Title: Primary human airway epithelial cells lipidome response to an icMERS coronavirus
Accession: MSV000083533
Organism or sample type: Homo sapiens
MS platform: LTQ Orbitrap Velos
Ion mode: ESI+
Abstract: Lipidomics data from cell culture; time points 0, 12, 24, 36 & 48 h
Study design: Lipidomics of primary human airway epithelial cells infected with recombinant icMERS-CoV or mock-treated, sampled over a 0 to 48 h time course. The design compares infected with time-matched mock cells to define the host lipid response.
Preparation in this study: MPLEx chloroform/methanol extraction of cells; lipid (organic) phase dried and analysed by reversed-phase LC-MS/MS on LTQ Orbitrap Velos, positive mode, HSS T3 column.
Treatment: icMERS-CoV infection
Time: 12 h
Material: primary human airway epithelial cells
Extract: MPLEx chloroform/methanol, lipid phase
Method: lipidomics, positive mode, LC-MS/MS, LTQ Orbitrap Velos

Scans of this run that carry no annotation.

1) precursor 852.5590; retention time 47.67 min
834.615; 100 | 287.055; 85
793.803; 77 | 793.065; 67
694.123; 61 | 754.801; 43
817.487; 42 | 592.712; 42
583.664; 40 | 562.614; 39
764.573; 39 | 656.117; 38
779.745; 37 | 473.349; 36
782.076; 33 | 794.647; 32
816.711; 31 | 369.309; 28

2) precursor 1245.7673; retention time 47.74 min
1227.969; 100 | 1143.829; 43
819.732; 40 | 1110.030; 40
807.555; 38 | 1085.669; 35
501.316; 34 | 595.461; 27
542.657; 23 | 871.886; 23
535.301; 22 | 339.166; 21
941.556; 16 | 1042.759; 14
502.437; 13 | 907.801; 11
385.109; 11 | 880.655; 8

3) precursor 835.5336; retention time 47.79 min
497.261; 100 | 479.261; 60
475.296; 45 | 817.610; 30
776.718; 16 | 748.690; 16
481.356; 4 | 575.670; 4
357.071; 3 | 499.275; 3
356.174; 3 | 480.301; 3
777.720; 3 | 759.619; 3
457.291; 2 | 482.383; 2
818.554; 2

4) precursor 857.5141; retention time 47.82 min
282.982; 100 | 597.576; 68
575.560; 40 | 615.562; 10
839.546; 3 | 501.263; 3
598.233; 2 | 265.024; 2

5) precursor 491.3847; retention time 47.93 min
473.473; 100 | 482.777; 16
455.514; 11 | 403.262; 11
431.481; 11 | 417.407; 7
447.518; 4 | 163.068; 4
193.210; 4 | 235.182; 4
456.369; 4 | 391.424; 4
416.372; 4 | 419.434; 3
459.464; 3 | 303.261; 3
446.692; 3 | 191.228; 3

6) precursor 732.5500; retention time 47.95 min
184.061; 100 | 714.616; 11
715.640; 10 | 591.637; 9
547.615; 8 | 184.849; 4
674.659; 3 | 493.400; 3
697.621; 2 | 672.685; 2

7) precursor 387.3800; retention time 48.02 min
267.263; 100 | 105.050; 14
249.222; 13 | 97.105; 8
369.343; 6 | 137.075; 5
111.119; 5 | 123.126; 4
109.087; 3

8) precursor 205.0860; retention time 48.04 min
148.967; 100 | 187.086; 34
163.153; 18 | 203.123; 14
169.207; 7 | 134.075; 6
135.129; 6 | 201.152; 5
193.040; 5 | 128.130; 4
200.137; 4 | 105.112; 3

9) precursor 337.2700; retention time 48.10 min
245.195; 100 | 263.212; 40
319.284; 29 | 165.132; 20
109.081; 14 | 175.116; 13
147.105; 12 | 135.110; 12
123.067; 11 | 95.092; 11
121.146; 10 | 163.163; 10
133.067; 10 | 149.097; 9
301.258; 9 | 161.054; 8
137.144; 7 | 247.258; 7

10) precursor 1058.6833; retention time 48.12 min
572.672; 100 | 896.707; 45
1040.956; 44 | 554.710; 19
734.895; 16 | 716.826; 7
1051.031; 7 | 1041.814; 7
897.408; 6 | 932.003; 5
561.456; 5 | 664.755; 4
878.909; 4 | 972.806; 4
995.511; 4 | 477.438; 4
557.820; 3 | 853.897; 3

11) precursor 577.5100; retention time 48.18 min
340.347; 100 | 339.350; 59
341.339; 38 | 559.623; 28
265.255; 25 | 320.319; 25
239.300; 21 | 266.254; 19
237.300; 15 | 502.660; 13
263.314; 13 | 314.335; 12
321.397; 12 | 517.486; 11
322.345; 10 | 315.383; 10
313.363; 10 | 503.670; 10

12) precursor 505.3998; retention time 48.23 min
496.719; 100 | 447.404; 82
488.947; 70 | 470.449; 61
461.520; 37 | 309.345; 22
209.090; 21 | 449.407; 21
427.702; 21 | 409.196; 20
105.078; 19 | 379.364; 19
417.395; 18 | 448.091; 18
284.201; 13 | 431.185; 13
332.228; 11 | 291.127; 11

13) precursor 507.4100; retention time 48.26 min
489.468; 100 | 471.474; 17
447.453; 15 | 419.381; 13
490.426; 11 | 253.084; 11
477.340; 10 | 224.987; 9
449.405; 8 | 461.427; 8
448.480; 7 | 498.770; 6
445.409; 5 | 335.083; 5
395.394; 5 | 321.332; 4
491.207; 4 | 433.286; 4

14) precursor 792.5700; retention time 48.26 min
184.073; 100 | 198.974; 34
382.821; 8 | 104.141; 6
186.079; 6 | 204.256; 5
479.554; 5 | 323.220; 5
197.204; 5 | 551.586; 5
524.369; 5 | 369.736; 5
377.789; 5 | 570.362; 5
223.223; 4 | 153.803; 4

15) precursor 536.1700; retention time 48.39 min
299.062; 100 | 281.051; 47
149.045; 45 | 415.036; 43
344.976; 19 | 167.055; 18
359.029; 15 | 223.063; 10
221.084; 9 | 341.017; 7
239.095; 6 | 225.042; 4
503.107; 2 | 326.965; 2
355.070; 2

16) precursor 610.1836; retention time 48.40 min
355.070; 100 | 285.010; 96
299.062; 52 | 221.084; 48
149.045; 43 | 239.095; 34
281.051; 26 | 400.984; 22
418.995; 18 | 344.976; 18
167.055; 15 | 415.037; 9
225.043; 8 | 266.999; 7
359.028; 3 | 326.965; 3
268.978; 3 | 91.058; 2

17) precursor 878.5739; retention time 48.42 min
286.990; 100 | 305.001; 12
184.073; 8 | 645.077; 5
258.777; 5 | 225.050; 4
668.223; 4 | 158.017; 4
535.765; 4 | 378.688; 4
119.048; 4 | 270.285; 4
842.307; 4 | 471.352; 4
118.946; 4 | 115.081; 3
115.133; 3 | 260.938; 3

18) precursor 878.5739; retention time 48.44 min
286.990; 100 | 860.785; 18
861.700; 10 | 623.420; 7
818.790; 6 | 637.752; 5
819.805; 4 | 791.709; 4
287.916; 4 | 305.082; 3
859.349; 3 | 842.723; 3
597.503; 2 | 794.057; 2
843.902; 2 | 803.788; 2
601.578; 2

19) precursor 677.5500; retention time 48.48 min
184.073; 100 | 185.077; 28
186.078; 13

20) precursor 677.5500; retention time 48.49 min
184.017; 100 | 185.016; 39
659.631; 22 | 185.991; 16
555.516; 4 | 621.530; 3
658.954; 2

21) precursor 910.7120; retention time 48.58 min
575.688; 100 | 892.890; 16
823.629; 14 | 650.745; 14
648.698; 9 | 571.391; 7
576.685; 6 | 791.537; 6
834.865; 6 | 893.857; 6
825.746; 6 | 851.714; 6
748.634; 5 | 530.412; 5
875.135; 5 | 592.497; 4
357.066; 4 | 824.717; 4

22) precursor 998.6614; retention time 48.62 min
998.676; 100 | 512.694; 95
836.845; 68 | 980.682; 65
674.687; 39 | 879.618; 31
494.705; 27 | 966.708; 26
878.805; 17 | 939.062; 16
808.632; 13 | 694.900; 11
564.439; 11 | 296.163; 10
868.526; 10 | 634.374; 10
872.709; 10 | 659.504; 9

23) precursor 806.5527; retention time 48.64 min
647.531; 100 | 676.617; 81
675.544; 55 | 648.499; 51
184.022; 31 | 747.540; 28
619.518; 20 | 692.588; 20
760.605; 17 | 632.598; 16
788.608; 15 | 719.622; 13
646.539; 10 | 535.477; 9
464.247; 8 | 674.560; 8
450.250; 8 | 720.645; 8

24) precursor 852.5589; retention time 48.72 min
793.765; 100 | 737.809; 71
834.568; 52 | 765.650; 39
794.766; 32 | 496.380; 25
835.948; 21 | 767.735; 18
498.308; 15 | 470.269; 14
287.049; 13 | 778.818; 12
649.539; 11 | 776.791; 10
783.824; 10 | 792.777; 10
735.800; 9 | 805.778; 9

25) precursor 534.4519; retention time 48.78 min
516.585; 100 | 447.507; 38
449.292; 31 | 498.552; 22
307.036; 22 | 446.484; 18
517.568; 17 | 474.514; 15
433.447; 13 | 476.312; 12
387.111; 12 | 286.126; 11
499.386; 10 | 475.236; 9
378.428; 9 | 280.341; 8
268.192; 8 | 289.327; 7

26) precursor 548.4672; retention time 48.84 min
530.580; 100 | 531.477; 66
513.412; 22 | 512.594; 19
488.473; 18 | 489.516; 17
540.068; 16 | 529.879; 16
493.412; 16 | 461.156; 15
490.443; 8 | 519.382; 7
449.547; 7 | 239.237; 6
428.674; 6 | 532.671; 6
410.403; 6 | 266.325; 6

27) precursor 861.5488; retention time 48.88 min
774.511; 100 | 483.218; 54
298.993; 53 | 184.073; 49
479.186; 43 | 563.506; 31
501.229; 21 | 497.203; 20
776.479; 18 | 481.199; 16
283.017; 14 | 805.651; 12
548.386; 10 | 285.026; 10
369.181; 10 | 814.665; 10
567.486; 9 | 184.957; 9

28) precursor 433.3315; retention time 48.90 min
98.984; 100 | 149.023; 20
210.950; 14 | 208.953; 10
313.273; 3 | 109.101; 3
123.116; 3 | 95.086; 3
117.070; 3 | 149.059; 2
316.347; 2

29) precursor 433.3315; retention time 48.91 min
289.145; 100 | 275.124; 94
415.370; 56 | 320.966; 52
127.066; 48 | 141.115; 42
322.955; 40 | 149.072; 27
293.216; 26 | 307.232; 22
416.304; 17 | 99.088; 14
313.291; 7 | 211.064; 7
375.296; 6 | 318.919; 6
373.259; 6 | 322.070; 5

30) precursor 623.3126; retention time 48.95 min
606.186; 100 | 267.187; 44
322.000; 28 | 567.330; 14
604.699; 8 | 563.334; 4
606.826; 3 | 249.217; 3

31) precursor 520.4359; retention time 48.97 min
502.479; 100 | 503.461; 86
400.486; 29 | 484.457; 8
447.486; 7 | 461.491; 6
382.377; 6 | 264.288; 6
504.341; 5 | 460.532; 5
347.353; 4 | 474.560; 3
336.254; 3 | 463.667; 3
398.335; 3 | 408.409; 3
365.399; 2 | 485.392; 2

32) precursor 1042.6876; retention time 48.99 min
556.654; 100 | 880.781; 48
718.625; 28 | 538.617; 21
1024.836; 10 | 983.868; 4
957.587; 3 | 855.861; 2
1021.239; 2 | 862.721; 2
700.885; 2 | 979.808; 2

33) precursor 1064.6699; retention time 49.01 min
902.775; 100 | 903.765; 56

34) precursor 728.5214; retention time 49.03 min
183.987; 100 | 390.292; 13
669.570; 10 | 711.702; 9
710.593; 7 | 668.525; 6
670.479; 3 | 339.380; 3

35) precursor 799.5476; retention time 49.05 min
781.660; 100 | 627.609; 35
701.740; 28 | 740.561; 27
339.330; 21 | 461.222; 14
363.427; 14 | 743.729; 11
184.085; 9 | 763.567; 7
475.353; 6 | 616.385; 6
741.513; 5 | 725.644; 5
707.433; 4 | 641.685; 4
614.630; 4 | 457.429; 3

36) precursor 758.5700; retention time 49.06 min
184.032; 100 | 503.121; 20
281.050; 14 | 700.598; 11
429.102; 10 | 617.663; 8
740.555; 7 | 184.852; 4
355.115; 4 | 573.692; 3
741.566; 3 | 504.315; 3
699.638; 2 | 415.000; 2
698.674; 2

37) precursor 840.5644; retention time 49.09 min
655.745; 100 | 782.750; 41
822.587; 39 | 781.946; 26
780.771; 23 | 502.330; 22
725.721; 21 | 478.333; 19
753.677; 18 | 700.700; 17
184.075; 17 | 755.739; 16
463.343; 15 | 485.385; 15
482.299; 12 | 823.544; 12
633.676; 12 | 742.691; 10

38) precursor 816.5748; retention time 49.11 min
631.656; 100 | 184.027; 10
463.377; 9 | 798.656; 8
799.762; 7 | 461.393; 4

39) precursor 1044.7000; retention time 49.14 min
882.592; 100 | 883.593; 39
527.162; 6 | 509.144; 4
347.094; 3 | 806.314; 3
689.785; 3 | 726.399; 3
366.992; 3 | 704.170; 3
901.366; 3 | 290.819; 3
219.894; 3 | 239.775; 2
180.018; 2 | 597.663; 2
643.117; 2 | 582.049; 2

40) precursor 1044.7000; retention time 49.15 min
882.790; 100 | 558.681; 54
557.619; 49 | 556.641; 44
720.763; 26 | 883.727; 25
719.752; 14 | 1026.820; 12
881.872; 12 | 540.599; 7
539.614; 7 | 880.948; 6
718.739; 6 | 538.702; 5
724.573; 3 | 700.789; 3
984.832; 3 | 999.022; 3

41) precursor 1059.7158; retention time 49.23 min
1041.842; 100 | 898.756; 53
1042.990; 36 | 572.521; 33
721.457; 32 | 748.651; 30
912.748; 30 | 983.646; 25
746.953; 22 | 974.752; 22
507.395; 22 | 291.731; 20
785.264; 20 | 498.226; 20
381.855; 18 | 934.911; 18
1000.890; 18 | 715.730; 18

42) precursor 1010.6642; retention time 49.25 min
992.739; 100 | 993.724; 35
506.673; 18 | 925.683; 15
974.912; 13 | 830.837; 11
926.660; 10 | 524.844; 9
675.353; 9 | 933.860; 8
982.452; 7 | 580.453; 7
848.857; 7 | 973.963; 6
844.732; 6 | 764.482; 6
667.724; 5 | 911.777; 5

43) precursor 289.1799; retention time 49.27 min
271.253; 100 | 272.275; 44
107.098; 23 | 106.112; 23
243.291; 16 | 247.311; 16
187.102; 14 | 231.192; 11
208.037; 10 | 131.152; 9
123.105; 8 | 160.934; 8
191.202; 8 | 173.159; 7
111.095; 6 | 134.975; 5
177.016; 5 | 205.180; 5

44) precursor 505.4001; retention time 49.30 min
487.401; 100 | 469.474; 40
488.351; 24 | 496.963; 16
343.220; 16 | 235.181; 16
463.690; 16 | 323.177; 13
400.695; 12 | 273.331; 12
281.019; 12 | 482.748; 10
431.503; 10 | 459.353; 10
433.429; 8 | 445.755; 6
332.269; 6 | 417.438; 4

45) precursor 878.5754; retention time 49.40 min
793.703; 100 | 286.993; 17
860.732; 15 | 861.661; 10
761.725; 9 | 797.745; 7
834.519; 6 | 818.732; 5
831.083; 4 | 842.754; 4
748.134; 4 | 843.716; 4
799.081; 3 | 691.570; 3
693.745; 3 | 679.641; 3
820.821; 3 | 794.619; 3

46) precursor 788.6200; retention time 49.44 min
184.009; 100 | 603.627; 75
770.635; 13 | 184.958; 11
476.292; 10 | 450.265; 8
449.296; 7 | 602.865; 6
475.277; 6 | 771.606; 5
604.416; 3 | 457.250; 2
524.497; 2 | 458.308; 2
601.807; 2

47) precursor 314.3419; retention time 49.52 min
296.371; 100 | 297.335; 8
240.279; 7 | 239.277; 4

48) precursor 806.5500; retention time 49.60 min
647.594; 100 | 676.583; 52
648.559; 50 | 619.551; 39
184.059; 27 | 675.592; 27
760.721; 25 | 692.615; 22
747.639; 17 | 563.453; 14
646.545; 13 | 664.626; 13
535.528; 12 | 632.598; 9
788.634; 8 | 618.615; 6
621.657; 5 | 605.519; 5

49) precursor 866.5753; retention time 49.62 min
207.998; 100 | 184.074; 48
659.598; 27 | 120.967; 15
681.577; 10 | 286.990; 8
146.981; 6 | 553.612; 6
685.426; 5 | 170.136; 4
638.411; 4 | 111.117; 4
441.243; 4 | 314.181; 4
183.783; 4 | 535.448; 4

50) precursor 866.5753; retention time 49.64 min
848.741; 100 | 779.708; 92
781.617; 59 | 287.017; 56
659.781; 52 | 485.243; 52
808.711; 50 | 681.660; 49
807.731; 44 | 792.635; 41
849.768; 40 | 726.674; 35
806.749; 34 | 857.273; 28
552.633; 26 | 553.663; 26
489.358; 26 | 735.765; 24

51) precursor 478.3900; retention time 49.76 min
460.392; 100 | 446.366; 70
478.395; 66 | 461.411; 60
433.419; 38 | 419.367; 21
447.367; 19 | 459.528; 19
420.513; 12 | 408.478; 10
423.318; 10 | 123.070; 10
421.397; 9 | 436.473; 9
296.797; 8 | 422.518; 7
418.400; 6 | 441.456; 6

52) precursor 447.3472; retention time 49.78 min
289.152; 100 | 141.081; 60
307.186; 25 | 85.104; 17
288.353; 12 | 149.052; 5

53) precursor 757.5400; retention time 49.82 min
184.073; 100 | 155.010; 29
339.289; 28 | 195.003; 23
185.077; 11 | 265.253; 7
95.086; 5 | 563.506; 4
146.981; 4 | 247.244; 4
109.102; 4 | 98.985; 4
117.070; 3 | 207.999; 3
702.988; 2 | 97.101; 2
135.116; 2 | 639.908; 2

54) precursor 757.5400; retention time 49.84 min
339.303; 100 | 739.626; 84
683.604; 12 | 419.384; 9
699.724; 9 | 698.576; 9
184.110; 8 | 503.203; 7
281.121; 6 | 265.319; 5
665.641; 4 | 585.586; 4
579.263; 4 | 195.021; 4
741.262; 4 | 740.514; 3
429.187; 3 | 697.632; 3

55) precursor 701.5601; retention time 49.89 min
184.042; 100 | 683.614; 18
641.552; 13 | 642.516; 11

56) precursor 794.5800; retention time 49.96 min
635.620; 100 | 776.731; 78
184.115; 64 | 664.652; 55
636.492; 54 | 650.559; 43
735.504; 33 | 649.587; 33
607.602; 25 | 622.607; 25
621.605; 21 | 652.530; 20
634.690; 18 | 339.332; 17
653.602; 17 | 759.494; 16
680.613; 16 | 785.981; 16

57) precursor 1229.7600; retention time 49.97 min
939.042; 100 | 1213.158; 51
1073.240; 42 | 703.767; 29
701.593; 28 | 1210.647; 27
958.078; 23 | 633.705; 23
712.720; 23 | 1186.200; 22
1008.001; 20 | 976.656; 17
515.406; 17 | 1169.941; 16
1212.227; 15 | 1196.056; 11
1091.036; 10 | 679.360; 8

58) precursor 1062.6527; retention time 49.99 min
900.771; 100 | 901.754; 62

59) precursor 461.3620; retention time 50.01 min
307.220; 100 | 321.194; 91
141.094; 76 | 289.060; 75
303.130; 64 | 85.110; 31
443.426; 30 | 167.099; 15
83.085; 10 | 341.354; 10
148.990; 10 | 444.316; 9
363.391; 6 | 405.343; 6
319.968; 5 | 442.516; 4
403.392; 4 | 222.115; 4

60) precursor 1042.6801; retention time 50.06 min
1024.801; 100 | 556.664; 71
880.724; 32 | 718.827; 25
538.661; 24 | 862.774; 13
537.570; 10 | 879.958; 7
1025.756; 6 | 555.630; 5
1007.713; 5 | 982.828; 5
520.641; 5 | 554.627; 4
725.464; 4 | 536.605; 4
518.799; 4 | 717.139; 4

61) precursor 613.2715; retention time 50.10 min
596.298; 100 | 239.189; 36
339.984; 23 | 595.537; 19
358.114; 8 | 357.125; 7
356.151; 5 | 594.453; 4
355.115; 3

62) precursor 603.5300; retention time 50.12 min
265.277; 100 | 585.601; 46
321.329; 45 | 529.615; 33
340.343; 20 | 341.413; 17
586.626; 15 | 545.576; 10
135.098; 8 | 339.385; 8
149.078; 7 | 543.437; 6
567.667; 6 | 547.583; 5
347.411; 5 | 177.220; 4
266.189; 4 | 263.312; 4

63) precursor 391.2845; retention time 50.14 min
279.116; 100 | 148.997; 85
113.074; 30 | 166.978; 17
261.104; 14 | 71.049; 12
260.265; 6 | 373.381; 6

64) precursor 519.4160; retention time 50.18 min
265.272; 100 | 264.269; 98
117.070; 10 | 208.060; 5
308.977; 5 | 422.429; 4
269.021; 4 | 195.801; 4
127.893; 4

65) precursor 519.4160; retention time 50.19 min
501.581; 100 | 264.302; 97
265.312; 87 | 459.343; 14
503.365; 12 | 502.519; 12
461.460; 11 | 491.541; 7
325.348; 7 | 247.167; 6
257.291; 6 | 413.388; 6
392.275; 5 | 476.363; 5
311.289; 4 | 419.446; 4
463.467; 4 | 389.292; 4

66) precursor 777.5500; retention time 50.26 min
759.703; 100 | 340.344; 63
184.131; 54 | 341.420; 47
760.664; 38 | 339.365; 36
592.707; 31 | 741.734; 16
759.053; 16 | 717.604; 14
679.742; 14 | 718.736; 13
719.834; 10 | 745.094; 10
605.689; 8 | 420.659; 8
185.148; 7 | 742.846; 7

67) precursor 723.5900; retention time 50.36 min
184.074; 100 | 185.077; 25
664.469; 11 | 540.477; 10
186.078; 10

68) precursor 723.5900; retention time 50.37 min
184.076; 100 | 185.046; 30
664.603; 25 | 705.723; 10
186.043; 9 | 706.668; 6
705.034; 3 | 663.559; 2
625.800; 2

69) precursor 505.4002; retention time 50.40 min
487.585; 100 | 488.931; 24
325.265; 23 | 447.270; 21
256.758; 13 | 405.458; 13
477.369; 12 | 428.336; 12
283.288; 11 | 317.851; 11
444.280; 11 | 449.774; 10
419.070; 9 | 471.543; 9
445.504; 9 | 417.212; 9
447.997; 9 | 137.034; 8

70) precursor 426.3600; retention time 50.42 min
137.056; 100 | 107.117; 89
409.370; 73 | 135.077; 61
136.051; 34 | 170.115; 17
366.054; 11 | 368.447; 10
124.118; 9 | 390.418; 9
93.088; 9 | 339.362; 9
370.366; 7 | 108.092; 5
391.439; 5 | 407.402; 5
128.153; 5 | 295.317; 5

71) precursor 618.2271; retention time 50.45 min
600.608; 100 | 280.220; 88
599.684; 44 | 339.350; 39
601.479; 27 | 558.432; 14
581.674; 13 | 308.302; 13
560.020; 12 | 549.812; 12
524.404; 8 | 572.547; 7
201.088; 7 | 340.061; 7
583.224; 7 | 500.502; 7
411.426; 7 | 573.635; 7

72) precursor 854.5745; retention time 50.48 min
837.760; 100 | 836.741; 87
739.740; 39 | 783.691; 17
287.109; 17 | 339.308; 16
796.869; 16 | 681.651; 16
631.628; 14 | 778.704; 13
671.876; 12 | 464.356; 12
767.599; 12 | 838.596; 11
184.089; 10 | 715.670; 10
601.664; 9 | 737.895; 9

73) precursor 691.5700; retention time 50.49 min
184.074; 100 | 185.077; 25
186.078; 11 | 125.000; 2

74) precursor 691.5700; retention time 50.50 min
184.060; 100 | 185.056; 32
673.686; 22 | 186.107; 12
672.672; 2
